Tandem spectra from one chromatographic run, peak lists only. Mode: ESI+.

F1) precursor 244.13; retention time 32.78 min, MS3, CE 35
115.095   2; 129.961   14; 146.988   100; 199.286   3; 208.940   4; 226.121   10; 227.113   73

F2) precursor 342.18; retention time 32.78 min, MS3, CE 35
126.121   3; 194.934   6; 213.369   2; 245.208   100

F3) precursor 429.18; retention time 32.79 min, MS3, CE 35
185.192   27; 194.968   8; 245.121   100; 264.476   8; 342.173   36; 411.277   20

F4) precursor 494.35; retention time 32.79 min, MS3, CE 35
251.223   5; 339.330   13; 361.520   3; 363.334   12; 379.309   10; 381.245   16; 407.224   8; 433.301   6; 449.318   2; 459.160   9; 466.394   13; 476.365   100; 477.406   30

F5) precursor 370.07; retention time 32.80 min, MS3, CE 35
120.012   3; 226.119   4; 227.208   4; 263.211   100; 289.620   3; 311.249   7; 312.924   7; 321.225   45; 321.900   9; 347.000   41; 352.668   3; 355.962   44; 361.085   71; 362.022   22

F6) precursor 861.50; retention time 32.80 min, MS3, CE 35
587.389   4; 615.367   58; 617.403   3; 627.392   4; 645.531   53; 663.334   6; 681.390   12; 825.477   9; 843.449   100

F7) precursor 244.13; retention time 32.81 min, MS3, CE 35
129.051   5; 130.103   7; 147.031   96; 198.449   2; 209.156   3; 226.192   8; 227.142   100

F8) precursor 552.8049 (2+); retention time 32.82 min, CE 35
244.098   36; 429.767   3; 440.411   7; 444.821   4; 462.795   19; 471.828   25; 645.461   5; 647.611   3; 665.366   8; 681.391   4; 699.457   12; 843.463   27; 861.492   100; 862.514   3

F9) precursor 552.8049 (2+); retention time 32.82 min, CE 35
244.139   52; 430.117   5; 440.331   9; 444.963   7; 463.043   27; 471.997   35; 543.858   11; 665.435   9; 681.472   5; 699.441   13; 843.475   28; 844.582   11; 861.471   100; 862.611   37

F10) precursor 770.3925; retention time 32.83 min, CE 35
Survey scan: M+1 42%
245.211   7; 342.173   100; 395.253   2; 429.341   22; 508.249   6; 526.378   13; 540.272   5; 558.282   6; 623.436   2; 726.349   2; 750.997   3; 752.479   25

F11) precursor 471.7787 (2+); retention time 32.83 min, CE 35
244.107   36; 440.336   5; 462.880   10; 503.399   5; 645.491   3; 681.401   17; 682.352   2; 699.466   100; 700.444   6

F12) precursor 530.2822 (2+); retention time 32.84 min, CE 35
244.162   39; 401.235   5; 448.477   5; 457.330   10; 458.032   6; 469.893   4; 502.488   9; 517.542   5; 521.665   15; 695.551   4; 798.490   7; 799.528   9; 816.528   100; 817.559   39

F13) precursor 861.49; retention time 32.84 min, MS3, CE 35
518.301   3; 520.088   2; 537.534   6; 615.524   81; 617.336   2; 627.385   10; 644.973   6; 645.577   80; 681.551   9; 815.513   3; 825.584   21; 826.457   2; 842.929   7; 843.579   100

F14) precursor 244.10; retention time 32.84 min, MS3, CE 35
130.111   22; 147.037   100; 198.072   3; 226.338   13; 227.174   75

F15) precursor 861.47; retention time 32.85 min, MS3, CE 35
516.375   2; 537.485   8; 615.485   64; 627.530   9; 645.542   88; 663.475   6; 681.410   15; 699.551   3; 807.417   3; 825.552   19; 843.445   100

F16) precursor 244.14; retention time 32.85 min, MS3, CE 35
100.978   4; 116.066   2; 130.052   13; 147.022   100; 198.090   5; 226.068   10; 227.119   87

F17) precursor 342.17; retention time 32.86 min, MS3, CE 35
147.850   3; 213.004   2; 245.188   100; 324.312   6

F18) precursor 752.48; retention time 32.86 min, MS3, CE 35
303.143   25; 324.492   13; 342.202   24; 353.354   44; 377.263   39; 480.651   26; 508.318   100; 522.458   68; 526.343   10; 536.344   76; 540.523   13; 621.549   16; 693.423   27; 734.454   84

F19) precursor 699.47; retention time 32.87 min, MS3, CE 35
615.461   40; 627.493   5; 645.473   52; 663.499   13; 671.500   5; 681.429   100

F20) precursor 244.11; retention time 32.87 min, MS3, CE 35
69.950   4; 130.037   12; 146.935   100; 198.175   3; 225.877   11; 227.160   62

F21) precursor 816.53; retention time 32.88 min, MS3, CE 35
434.296   2; 452.297   7; 462.290   3; 502.490   3; 615.653   5; 616.378   16; 651.078   2; 656.612   3; 737.384   5; 754.809   2; 781.382   15; 788.509   20; 798.479   100; 799.560   52

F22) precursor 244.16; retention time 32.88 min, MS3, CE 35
115.045   5; 141.728   4; 147.077   100; 198.359   10; 209.189   4; 227.093   68

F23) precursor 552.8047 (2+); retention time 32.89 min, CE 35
244.105   34; 440.187   5; 462.814   22; 463.534   4; 470.933   3; 471.873   15; 543.881   4; 647.257   4; 665.465   7; 681.547   4; 699.514   7; 843.439   22; 861.471   100; 862.602   9

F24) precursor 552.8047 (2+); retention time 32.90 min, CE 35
244.077   48; 245.263   4; 440.297   4; 445.044   7; 462.913   27; 471.974   31; 543.877   11; 665.385   5; 681.545   4; 699.435   10; 843.461   30; 844.477   8; 861.479   100; 862.514   36

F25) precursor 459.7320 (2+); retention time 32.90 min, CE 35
378.834   4; 417.878   27; 432.804   31; 433.413   8; 441.947   31; 450.889   100

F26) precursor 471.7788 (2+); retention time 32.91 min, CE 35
244.213   45; 440.269   5; 453.888   5; 462.801   7; 503.325   6; 645.441   2; 681.463   22; 699.495   100; 700.517   5

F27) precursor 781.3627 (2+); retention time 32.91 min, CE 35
721.465   20; 732.304   19; 734.294   49; 737.750   26; 741.389   22; 745.402   24; 762.900   64; 768.395   25; 873.411   40; 905.423   23; 922.654   45; 942.007   39; 1108.457   100; 1270.318   24

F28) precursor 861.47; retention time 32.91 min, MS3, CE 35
449.639   2; 537.414   4; 615.397   49; 617.417   4; 627.449   10; 645.535   93; 663.464   5; 681.520   10; 807.445   2; 815.595   3; 825.452   19; 843.550   100

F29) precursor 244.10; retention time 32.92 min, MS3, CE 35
69.918   5; 129.953   12; 146.925   62; 198.069   3; 227.032   100

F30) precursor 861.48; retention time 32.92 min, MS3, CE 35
467.459   3; 537.545   2; 615.379   56; 617.497   4; 619.508   2; 627.425   7; 645.529   61; 681.356   7; 699.678   3; 807.513   4; 825.493   11; 843.466   100

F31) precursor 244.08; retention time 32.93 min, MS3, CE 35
114.925   3; 130.030   5; 146.914   100; 198.109   2; 209.193   3; 226.045   7; 227.114   72

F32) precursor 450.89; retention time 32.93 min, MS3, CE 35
263.202   6; 378.737   6; 417.874   76; 423.897   4; 432.905   100; 441.718   16; 442.346   3

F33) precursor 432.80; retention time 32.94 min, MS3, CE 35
263.074   100; 264.166   11; 301.794   9; 334.056   4; 341.656   7; 350.162   15; 359.324   40; 375.519   35; 401.749   10; 409.791   14; 410.573   9; 418.385   5; 423.925   100; 424.987   6

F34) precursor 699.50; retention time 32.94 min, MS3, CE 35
518.188   4; 537.412   4; 615.497   40; 627.549   6; 645.439   50; 663.401   9; 681.438   100

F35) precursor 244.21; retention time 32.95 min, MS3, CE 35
128.722   2; 130.084   9; 147.010   100; 227.033   89

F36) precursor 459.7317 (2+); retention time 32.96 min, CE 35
378.802   4; 417.974   31; 432.960   39; 441.900   33; 450.947   100

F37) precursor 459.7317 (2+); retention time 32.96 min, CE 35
378.770   2; 417.988   27; 433.014   38; 441.783   21; 442.443   11; 450.945   100; 451.973   3

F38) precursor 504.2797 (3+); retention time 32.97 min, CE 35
422.438   46; 432.488   43; 438.481   21; 444.401   53; 450.553   40; 486.433   14; 492.475   100; 626.596   21; 633.230   25; 635.535   20; 648.163   39; 657.132   60; 666.161   79; 675.213   93

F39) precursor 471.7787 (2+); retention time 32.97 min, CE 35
244.121   36; 390.829   3; 398.909   3; 454.038   4; 462.836   11; 503.348   4; 624.466   2; 633.200   2; 681.417   19; 699.467   100; 700.595   5

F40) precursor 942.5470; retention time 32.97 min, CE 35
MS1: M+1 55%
440.349   5; 449.302   6; 518.392   2; 780.714   14; 792.765   15; 804.658   3; 853.308   3; 858.623   26; 870.685   6; 888.662   78; 906.482   23; 913.448   12; 924.497   100; 925.191   2

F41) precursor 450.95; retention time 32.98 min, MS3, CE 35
263.171   5; 378.857   6; 417.999   75; 424.051   6; 432.953   100; 441.927   18

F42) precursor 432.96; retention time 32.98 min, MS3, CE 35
251.173   2; 263.192   82; 264.194   2; 334.117   2; 335.293   2; 350.390   6; 359.313   34; 375.335   28; 400.697   8; 402.055   3; 409.918   13; 415.360   7; 417.861   11; 423.897   100

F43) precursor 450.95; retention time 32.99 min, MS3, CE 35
263.222   4; 378.862   6; 417.971   75; 423.802   3; 432.958   100; 441.933   16

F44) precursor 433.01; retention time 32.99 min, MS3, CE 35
263.228   56; 264.248   4; 301.762   3; 334.271   4; 336.177   5; 350.875   9; 351.547   3; 359.341   20; 359.990   8; 375.520   29; 400.584   3; 410.221   12; 424.013   100

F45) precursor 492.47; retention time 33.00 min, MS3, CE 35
225.275   7; 242.062   3; 279.141   7; 422.311   24; 432.394   56; 433.724   4; 462.704   9; 468.988   7; 470.484   64; 471.406   6; 474.587   44; 476.305   5; 480.624   100; 483.285   9

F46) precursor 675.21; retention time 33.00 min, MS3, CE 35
350.390   4; 508.809   7; 576.348   5; 593.962   9; 600.106   2; 621.584   7; 633.248   41; 634.557   4; 638.901   7; 647.879   100; 648.530   58; 656.934   45; 657.566   37; 666.007   58

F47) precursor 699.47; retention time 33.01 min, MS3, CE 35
485.329   2; 549.488   11; 615.560   46; 627.596   11; 633.322   2; 645.510   56; 663.506   5; 671.396   2; 681.491   100

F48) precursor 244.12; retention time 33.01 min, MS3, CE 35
129.755   10; 147.011   100; 225.790   2; 227.138   84

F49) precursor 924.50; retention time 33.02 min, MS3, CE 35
419.401   12; 440.428   9; 615.759   6; 627.290   7; 645.327   20; 681.479   6; 763.779   7; 792.441   7; 846.519   7; 858.467   73; 870.805   17; 888.604   100; 906.555   9; 907.423   8

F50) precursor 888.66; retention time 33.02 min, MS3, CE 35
282.328   16; 287.264   10; 387.072   15; 431.292   11; 432.105   15; 440.256   16; 449.346   26; 503.461   16; 617.415   16; 627.459   11; 645.397   100; 696.251   25; 870.708   71; 871.984   10

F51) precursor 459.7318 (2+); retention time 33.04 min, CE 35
378.750   5; 417.901   32; 432.927   46; 441.839   36; 450.900   100

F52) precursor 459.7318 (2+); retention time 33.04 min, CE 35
378.952   3; 418.037   28; 433.056   39; 441.963   33; 450.971   100; 451.993   4

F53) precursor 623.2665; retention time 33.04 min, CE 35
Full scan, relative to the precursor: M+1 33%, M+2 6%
307.094   13; 313.986   11; 332.203   12; 357.220   16; 375.154   33; 385.224   33; 403.330   52; 437.225   21; 454.153   21; 472.257   45; 490.207   53; 552.348   36; 604.114   13; 605.319   100

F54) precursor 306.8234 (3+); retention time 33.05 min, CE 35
194.588   41; 257.152   27; 279.483   36; 285.493   61; 289.044   33; 294.825   100; 300.917   18; 310.751   20; 370.211   10; 384.833   49; 388.216   31; 398.333   21; 400.251   19; 513.284   34

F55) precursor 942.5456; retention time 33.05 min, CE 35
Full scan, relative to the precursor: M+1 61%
780.315   6; 792.713   6; 846.609   3; 858.539   26; 862.222   3; 870.686   8; 888.568   63; 899.211   2; 900.272   3; 906.571   13; 924.570   100

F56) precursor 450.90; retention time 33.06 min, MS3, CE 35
263.141   3; 378.843   6; 384.965   2; 417.912   77; 423.840   3; 432.884   100; 441.763   12

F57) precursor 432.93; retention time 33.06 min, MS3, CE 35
263.100   100; 334.181   7; 350.422   32; 359.479   17; 375.249   37; 375.926   12; 380.356   4; 401.554   3; 409.433   14; 410.279   5; 411.013   7; 415.453   7; 423.833   79; 424.549   20

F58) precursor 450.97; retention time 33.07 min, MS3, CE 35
263.144   4; 378.932   10; 417.961   74; 424.083   6; 432.992   100; 441.861   15

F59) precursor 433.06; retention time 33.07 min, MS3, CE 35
263.170   72; 264.275   9; 301.937   8; 321.355   4; 334.112   4; 335.280   6; 350.524   16; 359.579   35; 375.470   36; 401.578   6; 409.910   14; 414.897   6; 424.008   100; 424.934   4

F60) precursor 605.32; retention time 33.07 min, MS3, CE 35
184.960   9; 186.147   9; 368.297   16; 403.132   9; 419.105   11; 437.226   48; 516.038   14; 517.942   10; 534.621   12; 562.539   14; 569.650   8; 586.785   35; 587.465   100; 594.471   13

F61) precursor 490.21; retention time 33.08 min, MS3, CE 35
235.074   5; 238.395   13; 304.318   8; 307.319   4; 313.847   3; 322.352   2; 325.078   2; 374.814   7; 444.301   15; 454.112   19; 462.474   17; 472.307   100

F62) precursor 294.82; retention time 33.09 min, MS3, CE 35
150.092   4; 166.335   3; 171.519   6; 189.947   5; 210.097   6; 228.268   9; 257.272   17; 279.514   100; 286.731   3; 287.739   6

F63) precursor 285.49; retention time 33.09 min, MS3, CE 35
231.798   34; 251.561   14; 255.602   11; 259.266   7; 265.612   28; 273.578   23; 279.622   100

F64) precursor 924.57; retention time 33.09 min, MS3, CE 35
400.096   3; 440.018   4; 485.235   4; 553.299   4; 615.419   3; 645.288   6; 681.630   6; 733.578   3; 780.586   4; 846.712   16; 858.415   62; 870.503   7; 888.648   100; 906.642   19

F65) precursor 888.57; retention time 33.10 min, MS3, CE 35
301.651   6; 336.296   8; 528.574   9; 530.634   16; 598.530   9; 617.432   12; 627.204   15; 643.596   7; 645.435   100; 714.523   6; 760.357   6; 763.890   7; 858.605   7; 870.540   61

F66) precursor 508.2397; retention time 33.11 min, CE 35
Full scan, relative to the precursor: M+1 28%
207.082   10; 235.111   25; 256.108   18; 322.182   38; 332.204   5; 357.186   9; 375.258   32; 385.208   43; 403.197   100; 421.250   7; 437.190   16; 447.378   7; 472.166   6; 490.355   66

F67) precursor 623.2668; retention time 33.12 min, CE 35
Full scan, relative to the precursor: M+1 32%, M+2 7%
307.193   15; 357.355   15; 375.277   43; 385.272   47; 403.289   92; 437.285   33; 454.281   19; 462.233   21; 472.399   49; 490.270   100; 552.439   40; 587.708   14; 605.393   78; 606.902   10

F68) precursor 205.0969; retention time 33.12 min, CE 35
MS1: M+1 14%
188.029   100

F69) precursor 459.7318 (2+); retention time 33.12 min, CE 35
379.008   3; 384.967   17; 418.023   21; 433.064   33; 441.958   25; 450.990   100; 451.819   5; 656.470   2

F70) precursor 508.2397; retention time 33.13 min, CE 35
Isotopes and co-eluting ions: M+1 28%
207.118   14; 235.005   19; 256.192   14; 322.159   38; 323.252   15; 375.144   27; 376.259   20; 385.240   38; 386.312   29; 403.190   100; 404.192   67; 437.174   18; 490.269   44; 491.361   57

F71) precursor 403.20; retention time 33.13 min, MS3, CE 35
185.041   6; 238.168   5; 261.299   2; 306.218   4; 314.131   3; 332.153   25; 333.695   4; 357.198   15; 358.208   4; 367.285   6; 373.180   2; 375.173   67; 384.609   6; 385.253   100

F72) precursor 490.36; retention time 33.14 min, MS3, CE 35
235.205   13; 237.427   6; 238.103   9; 304.309   14; 322.161   100; 332.438   7; 385.102   13; 403.179   27; 419.310   11; 421.094   6; 429.191   5; 444.404   8; 447.269   14; 472.357   69

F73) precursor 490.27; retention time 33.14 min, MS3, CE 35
306.193   10; 357.399   4; 375.391   3; 425.739   2; 444.303   2; 454.181   29; 462.610   3; 472.345   100

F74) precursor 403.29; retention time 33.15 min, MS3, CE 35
185.369   3; 235.226   12; 237.944   9; 314.118   9; 332.340   19; 334.122   9; 344.400   6; 358.100   4; 367.140   7; 375.095   100; 385.112   75; 386.065   4

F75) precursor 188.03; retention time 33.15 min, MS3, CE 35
144.092   11; 145.969   100; 170.063   3

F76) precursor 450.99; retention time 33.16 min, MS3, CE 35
263.225   4; 378.770   3; 418.032   84; 432.924   100; 441.955   10

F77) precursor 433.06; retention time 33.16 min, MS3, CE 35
147.602   3; 263.080   33; 320.318   3; 334.301   2; 350.847   7; 359.456   21; 360.127   14; 364.431   3; 375.490   30; 401.211   4; 409.854   5; 410.730   3; 423.929   100; 424.865   2

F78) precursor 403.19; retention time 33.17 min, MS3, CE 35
167.202   3; 185.069   3; 238.395   2; 261.121   2; 290.774   2; 332.231   21; 357.397   3; 367.244   4; 373.303   4; 375.290   41; 385.224   100

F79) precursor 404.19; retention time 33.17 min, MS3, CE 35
184.872   3; 219.134   5; 220.028   4; 239.093   3; 257.076   5; 332.196   5; 333.174   41; 335.146   9; 358.174   9; 358.817   5; 359.493   3; 368.306   5; 376.363   78; 386.235   100

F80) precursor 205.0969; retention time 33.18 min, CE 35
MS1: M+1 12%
188.016   100

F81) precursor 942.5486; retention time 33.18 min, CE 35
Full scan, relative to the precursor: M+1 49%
615.491   2; 645.503   3; 681.446   2; 780.553   10; 858.528   34; 870.635   4; 888.521   45; 906.535   17; 907.534   2; 924.529   100

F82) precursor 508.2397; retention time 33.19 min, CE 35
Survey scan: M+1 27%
207.140   12; 235.093   19; 256.165   15; 322.155   37; 323.290   18; 375.247   26; 376.343   16; 385.205   39; 386.261   33; 403.168   100; 404.277   67; 437.154   13; 490.234   55; 491.342   52

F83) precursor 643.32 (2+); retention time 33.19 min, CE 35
363.230   15; 529.623   17; 538.187   18; 538.863   11; 586.774   100; 587.434   19; 634.216   11; 635.031   13; 751.409   26; 923.417   28; 960.749   24; 961.574   39; 962.563   26; 1075.605   14

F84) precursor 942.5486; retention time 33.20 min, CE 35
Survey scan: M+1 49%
646.389   2; 780.448   3; 781.495   5; 793.557   2; 858.437   7; 859.533   35; 871.216   4; 888.551   21; 889.643   49; 906.525   4; 907.590   15; 908.958   3; 924.583   37; 925.568   100

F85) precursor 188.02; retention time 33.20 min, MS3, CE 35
144.085   11; 146.046   100

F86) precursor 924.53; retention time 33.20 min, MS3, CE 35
440.198   7; 449.287   3; 485.278   4; 553.382   4; 615.223   3; 627.519   3; 645.546   8; 681.438   12; 780.635   9; 846.497   5; 858.602   79; 870.516   15; 888.581   100; 906.512   20

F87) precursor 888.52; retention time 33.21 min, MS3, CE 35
431.139   24; 439.941   6; 440.575   5; 449.377   32; 518.337   5; 530.237   9; 541.694   6; 599.645   5; 617.627   13; 627.435   10; 643.717   5; 645.377   46; 870.569   100; 871.523   7

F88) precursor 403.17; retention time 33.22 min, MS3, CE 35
185.247   3; 238.422   6; 297.996   6; 304.070   3; 332.265   36; 334.024   4; 357.209   19; 366.934   6; 375.327   79; 385.234   100

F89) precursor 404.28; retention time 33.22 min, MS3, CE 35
185.397   4; 238.256   3; 315.244   2; 332.042   4; 333.092   14; 359.280   3; 374.278   2; 375.733   10; 376.337   42; 386.219   100

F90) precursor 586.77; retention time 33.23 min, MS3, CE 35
211.800   100; 452.214   37; 478.595   21; 482.022   15; 569.303   8; 578.401   32; 579.010   22

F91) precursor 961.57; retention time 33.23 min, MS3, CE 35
314.301   24; 363.286   17; 448.404   17; 461.231   24; 477.562   10; 478.253   28; 581.517   23; 599.404   82; 667.301   10; 751.103   16; 797.456   22; 833.481   26; 925.542   9; 943.416   100

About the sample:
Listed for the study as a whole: food metagenome, blank sample
Instrument: LTQ-FT (Thermo Fisher Scientific)
Run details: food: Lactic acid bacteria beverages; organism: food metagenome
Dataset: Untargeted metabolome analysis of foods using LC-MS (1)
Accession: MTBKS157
